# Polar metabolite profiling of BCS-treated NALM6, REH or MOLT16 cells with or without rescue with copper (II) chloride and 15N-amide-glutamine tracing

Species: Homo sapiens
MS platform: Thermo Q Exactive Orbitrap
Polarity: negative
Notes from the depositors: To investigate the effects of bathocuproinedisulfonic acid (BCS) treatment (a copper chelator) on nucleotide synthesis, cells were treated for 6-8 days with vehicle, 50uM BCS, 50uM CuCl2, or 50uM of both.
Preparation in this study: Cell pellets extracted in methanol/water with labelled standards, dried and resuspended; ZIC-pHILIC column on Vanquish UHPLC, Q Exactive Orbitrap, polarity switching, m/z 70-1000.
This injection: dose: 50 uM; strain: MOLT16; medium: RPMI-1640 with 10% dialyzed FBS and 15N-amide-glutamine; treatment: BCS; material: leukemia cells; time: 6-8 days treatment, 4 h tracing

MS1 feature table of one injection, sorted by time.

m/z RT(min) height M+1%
147.038 10.44 7.1e5 -
110.026 10.44 6.2e5 -
88.004 10.44 4.1e5 -
615.015 10.44 3.9e5 28
172.027 10.44 3.2e5 -
178.993 10.44 3.0e5 -
518.976 10.44 2.8e5 35
504.010 10.44 2.5e5 43
86.025 10.44 2.4e5 -
633.026 10.44 2.4e5 -
202.037 10.44 2.3e5 -
116.037 10.44 2.1e5 -
233.155 10.44 1.9e5 -
232.015 10.44 1.7e5 -
251.041 10.44 1.7e5 -
368.009 10.44 1.5e5 -
100.041 10.47 4.9e5 -
72.993 10.49 1.9e6 -
76.012 10.49 1.5e6 -
260.992 10.49 1.3e6 -
103.004 10.49 9.0e5 -
422.989 10.49 4.7e5 -
78.959 10.49 4.5e5 -
74.992 10.49 3.8e5 -
113.026 10.49 3.6e5 -
77.013 10.49 3.2e5 -
100.988 10.49 1.8e5 -
408.032 10.52 1.9e6 -
228.997 10.52 1.8e6 10
440.999 10.52 9.0e5 -
459.001 10.52 6.5e5 -
233.012 10.52 4.6e5 -
140.037 10.52 3.7e5 -
438.983 10.52 3.2e5 22
456.994 10.52 2.3e5 -
437.034 10.52 2.3e5 -
141.021 10.52 2.1e5 -
325.078 10.52 1.9e5 -
199.171 10.52 1.8e5 -
148.995 10.52 1.7e5 -
